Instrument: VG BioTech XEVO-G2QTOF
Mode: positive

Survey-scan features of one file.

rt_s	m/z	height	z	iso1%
683	621.265	3.1e2	-	-
683	525.211	2.4e2	-	-
684	638.270	7.5e2	-	-
684	672.278	2.6e2	-	-
684	648.264	1.2e2	-	-
688	338.340	3.5e2	-	-
688	524.356	2.1e2	-	-
689	942.626	6.8e2	-	-
689	534.315	5.6e2	1	41
689	130.158	3.8e2	-	-
689	336.324	3.5e2	-	-
689	986.650	3.2e2	-	-
689	167.033	2.6e2	-	-
689	236.143	2.6e2	-	-
689	898.608	2.2e2	-	-
690	490.293	6.1e2	2	58
690	153.138	3.4e2	-	-
690	513.300	3.1e2	-	-
690	431.237	2.5e2	-	-
690	920.677	1.7e2	-	-
690	182.187	1.3e2	-	-
690	135.080	1.2e2	-	-
691	149.022	5.7e2	-	-
691	985.668	2.1e2	-	-
691	479.827	1.9e2	2	79
691	556.329	1.4e2	-	-
691	339.349	1.2e2	-	-
691	231.100	1.2e2	-	-
692	809.528	7.2e2	1	55
692	985.637	3.8e2	-	-
692	609.289	1.4e2	-	-
692	768.526	1.4e2	-	-
693	593.273	2.5e2	-	-
693	526.235	2.2e2	-	-
693	543.237	1.4e2	-	-
693	810.567	1.4e2	-	-
693	509.232	1.3e2	-	-
693	635.429	1.3e2	-	-
693	856.558	1.2e2	-	-
693	289.143	4.1e2	-	-
693	634.442	3.8e2	-	-
693	525.238	3.7e2	-	-
693	367.193	3.5e2	-	-
693	700.565	3.3e2	-	-
693	534.821	3.2e2	-	-
693	365.173	2.9e2	-	-
693	612.501	2.9e2	1	48
693	645.242	2.9e2	-	-
693	679.451	2.3e2	-	-
693	254.147	2.0e2	-	-
693	347.190	1.8e2	-	-
693	899.609	1.7e2	-	-
693	832.649	1.7e2	-	-
695	678.456	3.7e2	-	-
695	656.534	3.2e2	-	-
695	524.458	3.0e2	-	-
695	787.472	2.5e2	-	-
695	335.191	2.4e2	-	-
695	678.481	2.1e2	-	-
695	351.198	2.1e2	-	-
695	365.165	1.8e2	-	-
695	399.188	1.6e2	-	-
695	409.268	1.3e2	-	-
696	457.330	7.4e2	-	-
696	413.303	7.3e2	1	27
696	524.441	2.8e2	-	-
696	590.395	2.4e2	-	-
696	353.207	2.2e2	-	-
696	367.172	1.8e2	-	-
696	236.146	1.7e2	-	-
696	811.533	1.6e2	-	-
696	88.075	1.3e2	-	-
697	128.106	7.4e2	-	-
697	289.139	5.1e2	-	-
697	786.456	4.1e2	-	-
697	502.342	3.3e2	-	-
697	468.279	2.7e2	-	-
697	207.160	1.8e2	-	-
697	767.514	1.6e2	-	-
697	231.104	1.5e2	-	-
697	425.164	1.3e2	-	-
697	547.382	1.3e2	-	-
697	182.979	1.2e2	-	-
697	182.987	2.8e2	-	-
697	153.142	2.8e2	-	-
697	350.185	2.4e2	-	-
697	136.020	2.4e2	-	-
697	236.962	1.8e2	-	-
697	468.772	1.2e2	2	70
698	102.128	6.1e2	-	-
698	124.082	1.7e2	-	-
698	146.986	1.4e2	-	-
698	525.216	3.2e2	-	-
698	898.606	2.3e2	-	-
698	354.407	2.1e2	-	-
698	231.092	1.8e2	-	-
698	567.154	1.4e2	-	-
698	679.471	1.3e2	-	-
699	225.166	3.3e2	-	-
699	413.181	1.5e2	-	-
699	351.191	3.9e2	-	-
699	565.147	3.7e2	-	-
699	810.547	2.8e2	1	48
699	234.961	2.1e2	-	-
699	335.211	1.4e2	-	-
699	337.204	1.3e2	-	-
700	112.019	2.6e2	-	-
700	512.811	2.0e2	-	-
700	191.960	1.9e2	-	-
700	331.153	1.4e2	-	-
700	427.149	1.3e2	-	-
700	399.183	1.2e2	-	-
700	607.299	7.4e2	1	27
700	153.135	4.2e2	-	-
700	143.125	2.0e2	-	-
700	233.075	1.6e2	-	-
700	422.306	1.4e2	-	-
700	184.987	1.3e2	-	-
701	130.158	3.1e2	-	-
701	110.018	2.4e2	-	-
701	541.215	2.3e2	-	-
701	457.339	1.9e2	-	-
701	142.098	1.6e2	-	-
701	457.267	5.0e2	-	-
701	589.418	3.9e2	-	-
701	254.155	3.4e2	-	-
701	853.550	3.0e2	-	-
701	200.167	2.0e2	-	-
701	279.097	2.0e2	-	-
701	766.510	1.8e2	-	-
702	525.225	7.7e2	-	-
702	457.275	6.7e2	1	33
702	565.139	3.4e2	-	-
702	429.240	2.9e2	-	-
702	363.149	2.3e2	-	-
702	231.097	2.1e2	-	-
702	409.164	2.0e2	-	-
702	353.197	1.8e2	-	-
702	898.595	1.8e2	-	-
703	353.205	3.1e2	-	-
703	275.125	2.9e2	-	-
703	141.958	1.7e2	-	-
703	251.186	1.5e2	-	-
704	419.317	5.6e2	-	-
704	335.203	4.7e2	-	-
704	202.182	4.4e2	-	-
704	420.312	1.5e2	-	-
704	277.104	1.4e2	-	-
704	184.985	1.3e2	-	-
705	289.141	4.7e2	-	-
705	153.138	4.0e2	-	-
705	527.244	2.4e2	-	-
705	645.253	1.9e2	-	-
705	415.179	1.7e2	-	-
705	112.090	1.2e2	-	-
705	427.162	1.2e2	-	-
705	363.162	2.8e2	-	-
705	526.225	2.8e2	-	-
705	366.175	1.9e2	-	-
705	381.165	1.8e2	-	-
705	677.470	1.7e2	-	-
705	102.075	1.2e2	-	-
705	233.083	2.5e2	-	-
706	245.116	6.2e2	-	-
706	365.164	3.3e2	-	-
706	100.076	1.9e2	-	-
706	347.192	1.3e2	-	-
706	236.963	1.8e2	-	-
706	226.180	1.6e2	-	-
706	437.300	1.6e2	-	-
707	637.412	4.9e2	1	43
707	349.179	4.6e2	1	39
707	146.982	2.5e2	-	-
707	365.179	2.2e2	-	-
707	254.154	3.1e2	-	-
707	112.086	2.7e2	-	-
707	236.140	2.4e2	-	-
707	235.186	1.9e2	-	-
707	509.231	1.7e2	-	-
708	335.198	5.2e2	-	-
708	158.117	2.6e2	-	-
708	225.166	2.2e2	-	-
708	419.306	2.0e2	-	-
708	625.303	1.9e2	-	-
708	139.915	1.5e2	-	-
708	289.145	4.2e2	-	-
708	347.184	1.6e2	-	-
708	383.191	1.3e2	-	-
709	471.283	1.4e2	-	-
709	607.310	2.3e2	-	-
709	234.964	2.2e2	-	-
709	747.405	1.7e2	-	-
709	337.218	1.5e2	-	-
709	189.959	1.3e2	-	-
709	273.111	1.2e2	-	-
709	381.162	2.3e2	-	-
709	231.098	2.1e2	-	-
709	187.125	2.0e2	-	-
709	441.267	1.6e2	-	-
709	186.983	1.2e2	-	-
